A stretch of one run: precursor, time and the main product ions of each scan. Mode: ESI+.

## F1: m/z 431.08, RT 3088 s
147.065   76
149.044   208
150.043   33
151.041   80
167.055   27
201.127   13
225.043   25
227.038   18
326.983   33
341.016   197
342.017   207
343.014   999
359.027   135
360.027   139
361.025   656
431.085   275

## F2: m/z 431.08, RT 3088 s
341.063   166
342.076   171
343.031   999
358.918   20
360.127   30
360.997   118
413.294   13

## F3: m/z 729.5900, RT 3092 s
184.079   999
524.611   14
545.514   11
546.534   72
669.579   68
670.589   579
671.506   11
711.775   154

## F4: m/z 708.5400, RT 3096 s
124.999   29
184.073   999
185.076   254
186.077   111

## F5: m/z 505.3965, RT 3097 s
95.085   579
97.101   466
109.100   999
111.116   660
123.116   950
137.132   703
151.147   575
230.773   533
284.769   409
298.341   650
359.971   364
439.005   444
477.680   403

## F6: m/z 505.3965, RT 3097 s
123.101   44
175.093   19
189.226   22
195.096   42
251.311   16
265.277   18
267.290   19
275.230   18
277.341   22
283.322   25
309.316   18
319.351   19
337.322   29
347.392   19
361.395   19
375.416   19
377.381   18
391.309   38
393.333   17
405.720   16
429.508   20
432.469   79
447.521   51
449.394   168
450.506   54
459.533   53
460.680   46
463.565   21
469.559   99
475.852   22
487.486   999
488.575   428
496.909   41
497.572   34

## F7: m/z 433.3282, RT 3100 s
85.108   454
99.104   188
109.105   63
111.088   32
123.107   90
125.159   28
127.111   694
137.150   25
141.101   835
149.125   244
151.178   24
167.175   48
181.235   24
193.224   24
247.267   31
249.259   22
273.811   37
275.124   999
289.096   983
293.101   301
307.303   270
309.342   30
321.124   52
335.348   32
343.101   81
344.168   50
345.045   284
346.025   36
359.431   24
363.301   72
375.463   69
377.318   126
389.467   23
397.473   36
415.418   555
416.402   25

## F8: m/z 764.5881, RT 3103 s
184.051   131
526.283   13
577.609   19
578.611   24
579.570   241
623.526   999
706.558   380
746.456   14

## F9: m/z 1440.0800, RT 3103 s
98.984   51
104.106   15
124.999   146
184.072   999
185.076   120
186.077   27
198.088   14

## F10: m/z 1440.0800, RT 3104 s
706.701   864
707.632   924
708.598   198
720.656   121
721.638   128
722.655   29
732.770   914
733.653   999
734.593   235
746.688   125
747.682   147
748.672   37
792.718   13
818.826   13
889.728   41
890.742   60
891.727   16
915.692   43
916.738   66
917.692   17
1380.154   68
1381.141   40

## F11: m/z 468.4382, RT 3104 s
102.091   31
123.116   38
184.072   32
184.169   16
311.293   277
328.320   192
368.350   999
394.367   10
412.376   31
468.439   601

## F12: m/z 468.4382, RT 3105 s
184.200   17
217.172   10
311.332   128
328.339   183
329.251   28
368.354   999
369.327   53
412.374   75
450.374   75
451.375   30

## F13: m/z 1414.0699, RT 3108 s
706.687   880
707.616   999
708.584   225
720.663   127
721.644   155
722.637   37
792.741   13
889.689   48
890.697   69
891.707   20
1353.990   34
1355.154   22

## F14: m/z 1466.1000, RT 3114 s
706.601   17
732.688   603
733.668   999
734.624   536
746.645   79
747.658   137
748.626   89
758.651   12
760.664   20
818.768   14
915.729   23
916.721   53
917.675   42
1407.135   57

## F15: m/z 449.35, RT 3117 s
99.120   220
109.129   54
123.163   90
125.123   62
141.135   775
142.154   590
143.150   140
149.096   79
150.020   47
151.179   76
155.193   40
163.144   27
167.042   27
179.200   36
197.192   26
267.326   28
281.271   36
289.253   249
290.236   635
291.196   746
305.370   43
307.261   85
308.250   201
309.227   258
319.374   23
337.404   64
365.432   41
373.454   126
389.429   36
391.435   175
393.389   86
407.681   34
413.502   245
431.444   999
432.379   60
433.161   73

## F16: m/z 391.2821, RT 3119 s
71.102   126
113.142   321
125.161   10
149.058   999
167.087   233
233.204   20
261.121   124
279.173   872
373.442   119
374.257   12

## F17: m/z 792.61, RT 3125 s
184.071   80
309.355   10
605.734   132
606.670   172
607.660   999
609.645   22
623.563   11
651.720   126
706.716   11
707.621   55
733.566   160
734.668   336
748.991   10
757.735   15
774.747   25
775.693   15

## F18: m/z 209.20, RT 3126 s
149.008   999
152.175   15
163.135   12
167.052   506
191.028   923

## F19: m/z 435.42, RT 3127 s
109.077   54
123.160   51
125.156   33
137.103   57
151.099   52
165.102   61
179.159   41
183.144   54
193.134   46
197.128   36
207.136   60
211.112   33
221.170   53
225.152   46
235.276   39
239.169   58
249.236   59
253.203   62
263.290   44
267.247   74
277.287   34
281.222   102
291.322   63
295.219   117
305.247   34
309.314   133
323.239   118
333.318   48
337.288   106
351.292   172
365.345   79
377.319   29
379.303   93
389.388   79
399.372   105
417.383   999

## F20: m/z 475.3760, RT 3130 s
85.091   328
99.103   353
109.094   42
113.104   209
127.042   39
137.069   43
141.102   530
149.029   144
155.167   388
163.194   49
167.044   43
169.157   344
191.196   62
219.173   39
236.226   120
237.249   50
247.189   47
289.071   757
303.129   488
307.243   378
317.183   643
321.290   245
335.218   201
348.413   142
349.319   129
352.384   35
363.289   154
377.394   44
391.466   39
405.404   36
417.368   123
419.231   999
439.505   38
456.482   71
457.462   680
458.372   61

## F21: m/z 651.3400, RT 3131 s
125.079   18
137.174   21
141.064   10
169.210   11
179.147   13
181.208   16
195.145   13
211.178   10
277.283   110
295.250   912
321.995   441
341.408   50
357.032   19
367.350   11
371.140   17
577.567   11
591.703   22
595.376   101
605.458   10
631.960   31
632.710   51
633.746   271
634.358   999

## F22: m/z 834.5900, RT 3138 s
184.064   999
185.065   195
186.007   89
207.991   13
227.196   69
255.318   14
281.278   13
309.285   124
627.491   24
647.475   12
649.593   166
689.573   16
747.692   100
774.787   12
775.724   14
816.653   30
817.817   29

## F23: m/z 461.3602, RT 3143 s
99.088   407
138.944   14
141.103   794
149.020   152
155.131   663
167.041   41
287.082   14
289.086   999
301.178   14
303.102   876
303.758   15
307.184   370
321.236   297
403.460   38
405.422   20
415.416   22
425.433   10
443.402   205

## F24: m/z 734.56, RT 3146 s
184.082   999
185.087   280
186.099   114

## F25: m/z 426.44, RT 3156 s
95.080   13
95.085   23
97.100   29
105.062   24
109.100   49
144.005   14
212.151   16
224.921   17
270.313   30
300.325   47
338.346   17
352.350   20
370.402   400
380.419   18
389.029   18
395.387   26
396.417   83
408.418   999

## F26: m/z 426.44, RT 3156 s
272.313   12
352.400   29
353.435   10
367.342   13
370.408   360
371.338   18
382.391   12
384.287   14
396.421   27
398.385   29
408.475   999
409.415   134

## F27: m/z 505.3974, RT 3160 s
125.129   24
137.152   43
149.176   16
151.177   25
153.112   17
163.203   21
167.174   14
169.140   14
179.202   18
193.136   32
211.196   22
221.095   16
235.238   16
239.157   22
249.056   37
266.751   41
279.292   14
345.288   20
367.208   14
375.291   15
393.354   47
403.481   31
407.437   23
417.377   22
423.344   26
449.363   238
450.757   20
459.526   57
463.768   14
469.527   89
470.366   17
486.457   56
487.483   999
488.505   133
497.186   35

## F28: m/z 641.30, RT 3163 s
267.265   566
340.007   243
353.375   12
585.511   27
622.097   25
623.162   90
624.244   999
624.861   22

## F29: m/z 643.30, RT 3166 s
137.177   15
151.176   15
249.247   29
267.266   281
268.332   104
269.324   124
340.154   31
341.067   35
342.099   85
387.949   11
611.783   13
613.522   15
622.760   12
625.023   75
626.218   999
626.930   12

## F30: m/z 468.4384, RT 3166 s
95.085   9
102.091   9
109.100   9
123.116   29
184.072   9
184.169   14
311.293   178
328.320   182
329.171   9
368.351   830
394.366   14
412.377   29
450.464   10
468.439   999

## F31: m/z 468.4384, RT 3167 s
184.222   15
217.161   26
311.278   128
312.355   16
328.323   185
329.350   58
368.346   999
369.340   108
412.461   75
413.375   18
436.486   12
450.433   95
451.406   53

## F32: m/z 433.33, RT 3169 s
85.113   519
99.120   194
125.143   26
127.127   683
141.117   730
149.007   215
165.205   25
167.126   47
181.232   25
209.184   18
223.261   14
231.279   16
247.167   15
251.184   18
261.260   17
275.071   916
279.270   32
289.088   999
293.161   328
307.224   281
320.798   27
344.950   16
349.359   46
359.440   23
363.396   23
375.284   77
376.732   28
377.390   112
391.455   17
414.500   28
416.482   20

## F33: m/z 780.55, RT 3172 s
95.085   30
97.101   12
109.100   22
121.101   23
123.116   15
124.999   18
135.116   24
137.132   12
146.981   999
149.132   13
184.073   379
219.209   10
237.220   20
265.251   30
439.220   36
441.236   14
465.237   15
467.251   32
476.311   11
575.501   487
597.482   606
721.474   98
780.546   23

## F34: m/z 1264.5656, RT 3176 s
307.290   423
308.286   262
309.259   999
310.301   754
311.092   70
358.934   152
439.436   78
440.455   71
441.509   97
442.431   161
463.429   125
479.331   74
496.269   77
508.575   65
548.507   66
574.670   89
575.918   122
594.504   90
639.559   70
655.431   93
657.431   114
681.537   67
684.513   83
731.539   53
736.819   82
744.654   54
782.867   253
783.829   296
811.920   90
899.722   140
906.853   55
1061.943   147
1080.284   86
1244.892   94
1246.630   255
1247.710   136

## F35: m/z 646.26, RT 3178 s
203.918   71
269.247   55
283.254   93
294.270   55
305.304   66
308.194   54
311.325   105
314.947   132
336.349   95
364.335   333
365.298   60
377.367   62
390.192   85
394.286   71
412.359   54
437.349   93
439.277   55
495.598   55
500.784   73
522.456   60
535.644   68
548.695   119
553.592   62
570.826   80
582.825   82
588.541   97
589.505   72
590.589   62
599.567   80
600.493   79
603.897   58
623.560   60
627.584   706
628.578   999
629.480   629
638.276   108

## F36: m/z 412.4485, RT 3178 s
156.174   83
160.169   10
184.205   37
198.221   5
212.237   225
216.231   28
226.253   6
240.268   230
244.263   24
268.299   40
296.330   87
300.325   21
366.408   23
394.439   94
412.450   999

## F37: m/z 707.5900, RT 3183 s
184.101   999
185.048   254
186.068   73
309.366   20
651.544   13
661.484   124
689.617   64
690.613   10

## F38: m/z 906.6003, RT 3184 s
227.186   274
255.320   178
282.002   215
307.926   335
309.352   999
310.241   187
353.419   71
355.295   83
429.029   94
441.408   64
478.447   171
594.561   84
624.488   91
629.645   67
631.523   72
642.858   75
650.399   72
721.805   177
723.750   84
758.632   111
760.669   130
787.585   66
806.540   78
810.627   88
815.630   96
830.923   64
846.609   558
847.579   236
848.572   117
870.496   163
872.829   277
876.507   398
877.254   73
888.571   812
889.715   273
895.993   103

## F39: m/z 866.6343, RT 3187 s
184.139   197
454.476   11
455.525   10
491.477   13
515.438   12
524.684   11
525.812   45
534.007   11
535.457   11
540.721   18
556.589   18
624.500   10
627.805   22
634.890   11
638.690   13
664.165   11
676.477   10
679.648   21
680.762   27
681.669   999
682.424   16
683.911   17
721.732   40
733.711   20
734.733   34
735.732   160
764.823   13
768.759   15
789.846   11
807.807   51
808.724   400
821.812   15
831.748   16
848.706   60
849.540   64

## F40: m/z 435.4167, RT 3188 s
95.085   621
97.101   384
109.101   908
111.116   345
113.059   253
121.100   123
123.080   97
123.116   856
125.132   105
135.116   109
137.096   201
137.132   999
141.090   205
149.132   150
151.111   128
151.148   463
155.106   125
161.132   110
163.148   143
165.127   230
165.163   298
179.142   189
179.179   291
183.137   552
189.163   130
193.158   128
193.195   99
197.153   113
207.173   221
221.189   159
235.205   109
249.220   159
263.236   111
399.397   103
417.408   304
435.415   261

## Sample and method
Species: Homo sapiens
Acquired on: LTQ Orbitrap Velos
Extract: MPLEx chloroform phase (lipids)
Treatment: icMERS-CoV infection
Material: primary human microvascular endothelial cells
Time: 12 h
Method: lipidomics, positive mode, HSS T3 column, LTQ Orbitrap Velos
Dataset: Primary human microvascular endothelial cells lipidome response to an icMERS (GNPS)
